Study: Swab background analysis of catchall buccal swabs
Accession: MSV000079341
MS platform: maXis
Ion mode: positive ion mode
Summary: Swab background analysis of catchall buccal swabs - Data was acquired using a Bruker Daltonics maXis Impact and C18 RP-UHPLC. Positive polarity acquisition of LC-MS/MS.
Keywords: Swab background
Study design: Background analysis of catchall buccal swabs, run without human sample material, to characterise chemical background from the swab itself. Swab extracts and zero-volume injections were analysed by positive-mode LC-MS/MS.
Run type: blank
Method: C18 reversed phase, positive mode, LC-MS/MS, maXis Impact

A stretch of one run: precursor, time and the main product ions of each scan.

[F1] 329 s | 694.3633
{"peaks": [[111.044,14],[129.054,3],[137.062,3],[155.071,100],[156.075,11],[157.077,6],[173.082,43],[174.082,4],[199.098,7],[217.107,50],[218.111,9],[261.133,26],[262.135,4],[389.181,13],[390.182,5],[433.206,21],[434.217,4],[477.230,4],[605.283,11],[606.280,3],[649.305,18],[650.311,8]]}

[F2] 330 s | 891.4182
{"peaks": [[138.063,1],[139.055,1],[155.071,2],[156.078,1],[173.080,1],[174.085,1],[217.107,2],[218.112,2],[261.132,1],[389.181,1],[390.191,1],[566.294,1],[649.300,1],[650.308,2],[671.286,1],[694.334,1],[695.352,1],[870.446,1],[871.441,2],[887.469,1],[888.466,1],[891.420,100]]}

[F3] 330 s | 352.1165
{"peaks": [[111.047,30],[116.963,49],[123.008,25],[127.076,25],[136.027,26],[138.982,18],[145.023,36],[154.026,28],[155.069,100],[156.075,27],[160.990,54],[164.984,18],[167.035,41],[173.081,32],[175.004,30],[179.000,72],[183.014,20],[227.039,20],[245.047,17],[271.027,42],[289.036,79],[290.040,19]]}

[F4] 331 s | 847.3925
{"peaks": [[111.084,1],[155.073,3],[156.074,1],[199.101,1],[217.106,2],[261.134,1],[273.132,1],[408.095,1],[416.117,1],[433.203,1],[435.214,1],[456.017,1],[461.220,1],[606.275,2],[630.641,1],[671.288,3],[717.682,1],[723.228,3],[826.409,1],[838.063,1],[843.437,1],[847.391,100]]}

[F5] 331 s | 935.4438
{"peaks": [[137.061,1],[155.071,3],[173.083,1],[174.092,1],[217.110,4],[261.133,2],[262.137,1],[389.182,2],[433.205,2],[671.289,4],[672.292,3],[673.290,1],[695.343,1],[738.356,1],[765.372,1],[782.383,1],[914.476,1],[915.474,1],[931.489,2],[932.498,1],[933.495,1],[935.444,100]]}

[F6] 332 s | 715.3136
{"peaks": [[155.071,1],[166.087,1],[173.084,2],[217.108,2],[219.072,1],[230.122,1],[247.103,1],[263.099,1],[277.096,1],[291.102,1],[304.152,1],[338.072,1],[378.008,1],[404.003,1],[433.206,1],[487.001,1],[618.236,1],[623.730,1],[695.317,1],[700.244,1],[710.893,1],[715.314,100]]}

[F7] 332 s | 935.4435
{"peaks": [[155.067,2],[156.074,2],[173.083,4],[174.085,3],[199.101,2],[217.104,3],[325.131,2],[390.179,2],[433.209,2],[478.220,2],[522.724,2],[577.977,2],[606.278,2],[671.286,5],[672.299,3],[673.284,2],[695.365,2],[914.468,3],[915.463,2],[931.493,2],[933.492,2],[935.445,100]]}

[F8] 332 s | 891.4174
{"peaks": [[133.094,3],[137.058,4],[155.070,5],[156.075,3],[157.073,3],[172.099,3],[173.077,3],[217.109,3],[377.089,2],[401.083,2],[523.283,3],[671.280,5],[672.339,2],[676.361,3],[784.188,2],[809.730,3],[870.436,5],[871.433,2],[882.187,2],[883.191,3],[889.392,6],[891.419,100]]}

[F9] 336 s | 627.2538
{"peaks": [[248.001,7],[278.882,7],[278.975,7],[287.966,8],[289.953,7],[291.944,7],[293.135,7],[363.110,20],[381.025,7],[393.962,7],[440.195,11],[441.197,11],[467.173,7],[485.196,8],[521.234,7],[540.013,7],[580.302,9],[583.266,10],[623.031,8],[624.033,49],[625.028,12],[627.253,100]]}

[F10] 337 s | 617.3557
{"peaks": [[100.076,28],[123.094,28],[149.070,34],[222.162,29],[233.090,20],[248.142,30],[297.136,28],[323.114,24],[331.950,23],[370.223,31],[393.972,28],[413.970,20],[455.985,29],[457.983,18],[471.178,46],[472.168,28],[475.991,33],[477.992,47],[540.008,100],[544.267,38],[558.016,28],[615.241,40]]}

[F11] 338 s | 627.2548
{"peaks": [[111.044,9],[129.094,9],[131.089,10],[156.069,12],[173.079,13],[217.112,15],[289.949,10],[308.086,11],[319.123,10],[337.127,10],[370.845,10],[393.197,11],[433.199,20],[435.191,10],[439.838,11],[441.197,9],[479.993,11],[542.004,13],[560.022,11],[622.037,10],[624.032,36],[627.255,100]]}

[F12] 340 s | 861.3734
{"peaks": [[149.071,31],[155.070,100],[172.096,12],[193.097,15],[217.108,60],[219.076,29],[241.101,12],[255.130,14],[259.108,51],[261.131,12],[281.109,20],[321.150,18],[365.171,46],[366.177,16],[409.199,21],[433.206,34],[471.223,12],[539.218,13],[581.265,22],[622.032,12],[644.008,12],[861.374,41]]}

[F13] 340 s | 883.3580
{"peaks": [[172.101,3],[193.097,4],[247.022,5],[255.095,4],[305.141,4],[355.164,4],[379.134,4],[450.172,6],[493.176,6],[520.200,4],[534.508,4],[615.243,4],[622.026,4],[649.199,4],[649.959,4],[668.956,5],[755.476,4],[826.300,5],[862.389,4],[880.240,5],[881.361,4],[883.357,100]]}

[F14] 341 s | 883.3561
{"peaks": [[117.099,1],[128.075,1],[149.072,1],[155.074,1],[255.134,1],[401.159,1],[450.166,2],[450.663,1],[467.823,1],[498.448,1],[510.770,1],[543.954,1],[638.438,1],[678.354,1],[687.612,1],[698.493,1],[729.946,1],[833.115,1],[843.586,1],[862.387,1],[881.357,2],[883.357,100]]}

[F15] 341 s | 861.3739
{"peaks": [[149.071,25],[155.071,83],[173.081,27],[193.098,32],[217.107,59],[218.110,13],[219.077,73],[255.132,21],[259.107,72],[260.110,16],[261.133,18],[281.112,19],[321.146,22],[365.171,100],[366.175,25],[389.179,16],[433.205,61],[434.208,16],[435.174,14],[539.214,13],[581.267,45],[861.375,82]]}

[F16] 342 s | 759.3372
{"peaks": [[103.074,3],[254.106,3],[258.121,4],[279.125,3],[306.856,3],[374.068,3],[386.099,3],[404.830,4],[425.034,3],[429.019,3],[455.838,3],[466.134,4],[516.976,3],[520.917,3],[570.938,3],[577.709,3],[644.010,10],[671.277,3],[717.809,3],[745.513,3],[757.321,3],[759.339,100]]}

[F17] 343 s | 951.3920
{"peaks": [[111.046,1],[155.062,1],[171.118,1],[219.074,1],[339.184,1],[390.182,1],[423.326,1],[433.209,1],[484.208,1],[489.232,1],[502.028,1],[654.447,1],[669.975,1],[671.307,1],[728.051,1],[808.593,1],[832.828,1],[884.358,1],[923.071,1],[930.400,1],[944.592,1],[951.392,100]]}

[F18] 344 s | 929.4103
{"peaks": [[155.070,87],[173.082,28],[199.098,17],[217.109,100],[218.112,22],[219.077,64],[261.133,25],[281.114,36],[371.162,13],[389.178,40],[391.145,13],[433.204,92],[434.210,14],[435.174,29],[477.233,25],[605.284,13],[607.250,24],[649.305,32],[650.301,33],[824.337,12],[885.379,20],[929.410,48]]}

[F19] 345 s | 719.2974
{"peaks": [[111.050,3],[208.102,3],[210.088,3],[241.136,3],[251.072,3],[295.115,3],[316.158,3],[333.071,3],[362.129,3],[371.132,3],[408.816,3],[453.727,3],[456.394,4],[471.148,3],[492.898,3],[500.608,3],[617.751,3],[678.689,3],[709.454,3],[715.871,4],[717.312,4],[719.296,100]]}

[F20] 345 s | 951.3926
{"peaks": [[115.084,7],[130.089,6],[155.070,14],[171.115,7],[218.119,9],[254.099,7],[328.854,7],[329.189,6],[573.625,8],[615.238,7],[626.961,7],[640.102,6],[671.426,7],[672.715,6],[675.947,7],[684.534,7],[718.955,6],[720.316,7],[868.372,6],[883.349,6],[915.505,7],[951.393,100]]}

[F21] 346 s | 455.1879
{"peaks": [[100.076,3],[108.085,4],[134.976,3],[155.071,3],[155.988,3],[181.061,4],[181.098,4],[186.120,4],[189.047,4],[215.097,5],[225.098,4],[240.923,4],[249.911,3],[257.897,4],[264.061,3],[303.113,4],[311.888,5],[313.002,4],[340.830,3],[409.803,3],[453.205,4],[455.187,100]]}

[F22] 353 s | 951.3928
{"peaks": [[173.081,1],[217.106,1],[484.184,2],[484.680,1],[951.393,100]]}

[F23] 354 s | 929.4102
{"peaks": [[107.071,12],[155.071,87],[156.073,13],[173.082,30],[217.107,100],[219.077,67],[261.133,31],[281.113,26],[325.137,18],[389.179,35],[391.149,12],[433.206,92],[434.211,31],[435.175,31],[436.181,13],[497.208,12],[605.278,11],[607.247,13],[649.306,51],[650.310,19],[651.276,15],[929.408,46]]}

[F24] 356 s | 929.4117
{"peaks": [[89.060,17],[155.071,58],[173.081,46],[174.087,15],[217.108,100],[219.075,43],[237.083,15],[285.096,16],[323.166,15],[325.144,27],[389.183,16],[390.190,17],[391.150,26],[433.209,92],[434.207,17],[435.174,19],[477.229,18],[497.216,20],[607.244,22],[623.194,17],[649.300,89],[929.407,37]]}

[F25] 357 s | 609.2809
{"peaks": [[101.058,8],[111.045,22],[155.071,92],[156.074,9],[164.071,6],[173.081,35],[208.104,22],[217.107,15],[250.110,10],[261.131,8],[316.156,8],[382.192,9],[389.185,9],[404.707,11],[477.241,7],[485.188,10],[512.751,9],[598.291,13],[598.788,9],[599.287,9],[606.772,8],[609.279,100]]}

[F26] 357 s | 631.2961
{"peaks": [[111.045,25],[155.071,87],[156.072,11],[173.083,53],[183.100,12],[208.101,16],[217.106,25],[261.136,9],[272.121,8],[296.161,8],[318.666,9],[389.182,10],[426.727,10],[430.663,13],[433.207,9],[450.725,8],[466.212,10],[512.749,11],[534.775,8],[620.802,10],[629.307,9],[631.292,100]]}

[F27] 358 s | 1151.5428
{"peaks": [[133.086,2],[155.070,4],[156.075,3],[173.082,5],[174.085,2],[217.109,3],[261.131,2],[389.179,3],[390.183,2],[434.209,2],[477.237,3],[522.256,2],[606.276,3],[650.309,3],[822.363,2],[887.395,4],[888.391,3],[1129.556,2],[1130.556,4],[1147.583,4],[1148.589,4],[1151.546,100]]}

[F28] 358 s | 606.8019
{"peaks": [[111.044,24],[133.086,10],[155.071,100],[156.075,9],[173.080,32],[208.104,15],[217.110,31],[252.132,9],[261.136,16],[274.137,8],[296.152,9],[336.139,9],[382.186,16],[389.180,14],[404.197,15],[404.705,11],[434.209,8],[490.234,14],[512.249,13],[598.287,14],[598.789,24],[599.289,12]]}

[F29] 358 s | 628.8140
{"peaks": [[101.063,10],[111.043,21],[155.070,100],[156.074,13],[173.082,35],[208.103,15],[217.110,34],[261.132,10],[273.068,13],[318.166,11],[336.150,13],[360.357,11],[360.674,9],[389.183,10],[390.180,10],[404.195,11],[404.699,15],[426.214,14],[433.201,11],[598.801,10],[620.301,20],[620.806,21]]}

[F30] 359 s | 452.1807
{"peaks": [[111.044,10],[127.076,6],[145.017,18],[155.071,100],[156.074,10],[163.028,13],[173.080,7],[181.062,6],[199.097,8],[236.081,9],[251.081,68],[252.084,9],[255.056,11],[273.064,44],[291.075,17],[322.116,9],[344.130,8],[361.117,29],[371.171,6],[430.165,21],[430.668,8],[452.180,53]]}

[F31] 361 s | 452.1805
{"peaks": [[111.044,13],[113.060,6],[127.075,6],[145.017,19],[155.071,100],[156.075,11],[163.028,13],[173.081,9],[181.039,6],[236.080,9],[251.080,71],[252.083,6],[255.054,8],[273.065,40],[291.076,21],[317.091,8],[322.119,9],[361.117,28],[362.122,8],[430.166,21],[430.670,7],[452.180,44]]}

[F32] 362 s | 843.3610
{"peaks": [[103.076,1],[107.965,1],[111.047,1],[155.069,3],[173.081,2],[217.109,1],[218.105,2],[221.148,1],[239.087,1],[259.121,1],[277.171,1],[323.120,2],[391.170,1],[429.182,1],[557.620,1],[603.640,1],[609.084,1],[741.053,1],[773.893,1],[823.375,2],[841.378,1],[843.361,100]]}

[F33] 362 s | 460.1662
{"peaks": [[83.051,15],[109.064,12],[111.045,35],[154.031,11],[155.070,100],[156.992,11],[160.990,19],[173.082,13],[178.999,26],[199.099,15],[217.106,17],[261.129,13],[267.059,11],[268.073,13],[271.027,37],[273.027,14],[288.037,12],[289.037,38],[291.039,12],[315.055,16],[377.088,65],[378.089,21]]}

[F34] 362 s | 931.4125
{"peaks": [[155.078,3],[218.116,2],[256.144,2],[263.144,2],[423.007,2],[433.205,2],[448.729,2],[452.688,3],[522.128,2],[602.073,2],[658.055,2],[753.482,2],[758.052,2],[768.769,2],[788.524,2],[844.373,2],[887.388,2],[910.393,2],[918.690,2],[924.678,2],[929.342,3],[931.414,100]]}

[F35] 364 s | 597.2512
{"peaks": [[106.066,6],[109.071,7],[123.090,6],[124.076,8],[149.073,10],[151.037,6],[173.081,8],[249.057,7],[254.091,7],[279.134,6],[346.661,6],[352.068,8],[426.703,7],[436.812,7],[446.778,6],[450.682,7],[455.193,9],[489.144,9],[508.158,7],[527.220,7],[568.210,9],[597.251,100]]}

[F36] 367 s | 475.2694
{"peaks": [[106.065,8],[108.070,17],[109.069,2],[123.091,100],[124.093,9],[149.072,30],[150.073,3],[167.105,2],[172.097,3],[173.069,2],[199.103,2],[254.093,2],[271.144,12],[272.151,7],[288.908,2],[289.138,2],[297.127,6],[327.206,4],[333.085,2],[349.670,3],[419.210,2],[475.271,2]]}

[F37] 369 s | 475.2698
{"peaks": [[106.067,30],[107.062,5],[108.071,34],[111.042,7],[123.090,100],[124.096,16],[149.071,36],[150.070,7],[172.092,8],[180.975,5],[204.125,6],[252.893,6],[271.143,16],[272.159,7],[273.171,7],[297.929,5],[318.250,10],[327.205,7],[334.840,6],[359.991,6],[374.810,6],[472.798,5]]}

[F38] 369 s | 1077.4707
{"peaks": [[155.070,50],[173.078,42],[193.099,21],[217.109,29],[219.078,51],[259.107,43],[281.111,16],[323.117,16],[324.126,17],[365.172,51],[389.180,22],[391.146,23],[429.178,30],[433.204,38],[434.208,24],[435.176,27],[539.215,24],[581.269,26],[605.275,16],[649.299,25],[650.305,17],[1077.472,100]]}

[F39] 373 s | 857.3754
{"peaks": [[155.070,7],[217.114,2],[240.085,5],[253.080,2],[255.108,4],[261.145,2],[355.666,2],[379.176,2],[430.948,3],[452.668,2],[462.232,2],[473.191,2],[477.237,2],[534.223,2],[614.178,2],[622.057,3],[632.699,2],[649.538,3],[680.669,2],[724.504,2],[771.843,3],[857.376,100]]}

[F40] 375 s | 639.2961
{"peaks": [[134.067,2],[155.076,2],[173.085,2],[181.963,2],[231.025,2],[263.028,2],[280.158,2],[291.024,2],[330.988,2],[349.038,2],[364.843,2],[371.132,2],[393.213,2],[415.184,2],[448.128,2],[475.812,2],[496.249,2],[507.231,2],[589.234,2],[619.318,2],[637.780,2],[639.297,100]]}

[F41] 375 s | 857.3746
{"peaks": [[155.071,9],[173.079,10],[178.130,7],[180.072,7],[208.104,7],[234.136,7],[260.946,7],[261.138,10],[347.153,7],[426.116,7],[469.066,6],[476.146,9],[525.227,7],[622.034,9],[646.117,7],[669.763,7],[703.267,8],[763.794,8],[782.795,7],[851.613,7],[854.924,9],[857.376,100]]}

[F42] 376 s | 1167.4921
{"peaks": [[121.035,1],[155.070,1],[173.098,1],[217.107,1],[218.107,1],[219.071,1],[254.105,1],[281.113,1],[389.187,1],[433.207,1],[435.173,1],[500.222,1],[603.626,1],[649.300,1],[680.586,1],[866.404,1],[867.392,1],[1081.650,1],[1146.518,1],[1165.513,1],[1165.696,1],[1167.493,100]]}

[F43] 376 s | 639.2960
{"peaks": [[52.036,4],[86.061,5],[116.968,4],[123.098,4],[155.072,8],[173.079,4],[187.094,5],[193.096,4],[240.053,5],[273.064,4],[366.938,4],[398.134,4],[425.140,4],[455.197,5],[516.063,5],[524.922,4],[592.746,6],[602.023,4],[635.758,4],[636.275,4],[637.255,5],[639.296,100]]}

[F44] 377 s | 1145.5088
{"peaks": [[155.070,90],[173.081,31],[217.108,92],[218.110,16],[219.077,75],[261.132,22],[281.114,36],[325.138,27],[389.182,23],[391.149,17],[433.207,100],[435.176,41],[477.232,21],[497.212,15],[605.284,15],[607.246,19],[649.306,64],[650.312,23],[651.273,16],[865.400,39],[866.410,19],[1145.507,70]]}

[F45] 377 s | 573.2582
{"peaks": [[111.044,22],[155.071,100],[156.072,16],[173.080,51],[175.048,10],[199.098,9],[208.101,26],[217.107,61],[218.114,12],[219.076,41],[237.083,11],[240.103,9],[261.131,18],[263.099,8],[325.139,7],[348.159,14],[389.181,10],[391.140,9],[433.206,15],[435.174,9],[477.237,8],[571.271,25]]}

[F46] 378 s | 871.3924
{"peaks": [[173.080,1],[851.409,1],[871.393,100]]}

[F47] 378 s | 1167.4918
{"peaks": [[111.042,1],[175.091,1],[217.109,2],[219.078,2],[261.138,1],[337.235,1],[367.157,2],[390.188,1],[391.159,1],[436.183,1],[437.169,1],[455.187,1],[649.300,3],[651.287,1],[694.369,1],[752.877,1],[871.388,1],[872.377,1],[1146.513,3],[1147.521,1],[1164.563,1],[1167.491,100]]}

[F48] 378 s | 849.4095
{"peaks": [[111.044,17],[129.056,7],[155.071,100],[156.074,9],[173.081,79],[174.085,11],[183.102,10],[217.107,74],[218.111,8],[227.128,20],[245.139,9],[261.133,9],[345.155,12],[389.181,37],[390.186,8],[417.211,13],[433.205,26],[561.250,8],[605.279,8],[777.349,7],[805.386,11],[849.412,81]]}

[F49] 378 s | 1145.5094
{"peaks": [[155.070,51],[173.080,32],[199.100,17],[217.108,100],[219.076,41],[220.080,16],[261.130,20],[325.136,16],[371.168,14],[389.180,25],[391.149,13],[433.205,61],[435.177,35],[477.231,19],[497.208,15],[605.279,13],[649.303,32],[693.339,15],[823.333,13],[865.404,18],[871.387,18],[1145.511,25]]}

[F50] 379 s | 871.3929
{"peaks": [[155.070,1],[871.393,100]]}

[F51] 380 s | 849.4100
{"peaks": [[111.044,13],[129.055,7],[155.071,100],[156.073,10],[173.082,89],[174.085,7],[183.101,12],[199.096,10],[217.107,71],[218.110,13],[227.127,10],[245.140,11],[261.134,11],[345.154,14],[389.180,40],[417.213,9],[433.206,22],[561.252,6],[605.278,7],[633.310,5],[805.388,7],[849.409,56]]}

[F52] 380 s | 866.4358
{"peaks": [[111.046,13],[129.052,10],[155.070,87],[173.081,59],[174.086,10],[201.111,12],[217.108,65],[227.129,13],[245.138,10],[345.152,11],[389.180,40],[417.211,16],[433.209,18],[444.184,15],[589.274,10],[605.279,11],[633.308,11],[805.384,11],[849.410,100],[850.412,48],[851.409,23],[866.448,13]]}

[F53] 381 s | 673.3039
{"peaks": [[101.062,7],[104.077,6],[111.045,15],[127.072,7],[155.070,53],[156.077,14],[164.918,7],[173.081,13],[175.077,5],[208.107,7],[217.112,23],[218.109,6],[243.128,5],[380.668,5],[433.195,5],[466.224,7],[532.753,9],[662.315,9],[662.824,14],[670.290,9],[671.287,33],[673.300,100]]}

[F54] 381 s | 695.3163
{"peaks": [[155.071,64],[156.078,23],[173.080,32],[217.106,37],[221.086,17],[250.115,13],[336.144,33],[336.662,13],[358.163,17],[360.682,14],[433.207,14],[437.232,14],[446.224,18],[468.235,17],[469.221,18],[568.361,13],[603.215,21],[622.013,17],[629.253,15],[684.320,31],[684.820,22],[695.314,100]]}

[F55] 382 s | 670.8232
{"peaks": [[111.044,15],[123.090,21],[149.072,32],[155.072,100],[156.072,29],[167.118,22],[168.124,18],[173.081,36],[217.106,20],[251.077,14],[271.149,15],[297.130,14],[321.151,15],[360.193,21],[424.195,14],[433.207,20],[446.210,15],[468.229,18],[532.256,21],[554.259,15],[554.777,18],[662.306,32]]}

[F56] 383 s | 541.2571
{"peaks": [[100.052,3],[101.060,3],[111.045,18],[113.060,2],[127.076,4],[155.071,100],[156.075,9],[173.082,40],[174.085,4],[199.096,4],[208.103,30],[217.108,29],[218.111,4],[261.133,12],[316.152,11],[345.155,2],[389.180,10],[424.200,3],[433.205,8],[477.234,5]]}

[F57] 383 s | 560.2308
{"peaks": [[111.044,10],[127.078,6],[145.018,5],[155.071,100],[156.075,9],[163.027,4],[173.082,15],[217.108,11],[251.080,37],[252.084,4],[273.065,24],[291.076,9],[322.118,10],[361.117,24],[362.121,5],[430.167,11],[444.197,4],[466.212,5],[489.164,8],[538.218,13],[538.719,9],[560.231,61]]}

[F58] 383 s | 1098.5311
{"peaks": [[155.071,61],[156.074,6],[173.081,19],[217.108,47],[218.112,5],[261.133,7],[389.181,14],[433.206,35],[434.209,5],[560.230,57],[560.731,27],[561.235,10],[605.280,12],[649.307,15],[650.308,8],[1037.477,12],[1038.479,6],[1081.505,100],[1082.508,46],[1083.514,22],[1084.513,5],[1098.531,26]]}

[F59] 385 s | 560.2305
{"peaks": [[111.045,19],[145.019,6],[155.070,100],[156.075,11],[163.027,10],[173.081,14],[217.107,14],[251.081,43],[273.065,29],[291.076,20],[317.090,8],[318.100,6],[322.118,13],[361.116,28],[430.170,8],[430.670,6],[466.209,7],[489.164,12],[538.216,17],[538.719,10],[552.750,7],[560.230,64]]}

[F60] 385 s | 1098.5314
{"peaks": [[155.071,86],[173.082,20],[199.095,6],[217.108,43],[218.110,11],[261.135,10],[389.180,16],[433.208,41],[434.212,9],[560.227,22],[560.733,12],[561.245,7],[605.282,9],[649.308,16],[650.309,9],[1037.476,12],[1038.488,7],[1081.501,100],[1082.506,51],[1083.513,21],[1084.508,8],[1098.531,22]]}

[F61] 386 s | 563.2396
{"peaks": [[111.045,14],[127.076,13],[155.071,84],[156.074,17],[173.080,12],[208.104,10],[217.110,13],[251.080,39],[252.083,10],[273.065,24],[291.074,11],[324.119,11],[361.116,26],[362.122,13],[430.669,11],[433.202,9],[466.714,9],[538.716,18],[560.229,23],[560.730,42],[561.239,13],[563.236,100]]}

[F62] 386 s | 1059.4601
{"peaks": [[151.093,3],[157.078,4],[261.135,4],[269.213,4],[433.203,4],[545.244,3],[564.316,4],[632.049,4],[646.683,3],[650.070,3],[658.951,3],[669.774,4],[670.782,3],[740.214,3],[766.224,5],[782.718,4],[829.085,4],[836.521,5],[996.470,4],[1038.460,3],[1040.472,4],[1059.459,100]]}

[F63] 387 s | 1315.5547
{"peaks": [[82.943,8],[155.073,7],[172.037,6],[217.110,6],[229.137,6],[268.121,7],[389.124,7],[389.178,10],[401.234,7],[620.665,6],[641.214,9],[711.977,7],[712.699,6],[792.616,7],[843.129,7],[995.184,6],[1002.756,6],[1037.470,7],[1079.049,6],[1294.609,6],[1296.610,6],[1315.554,100]]}
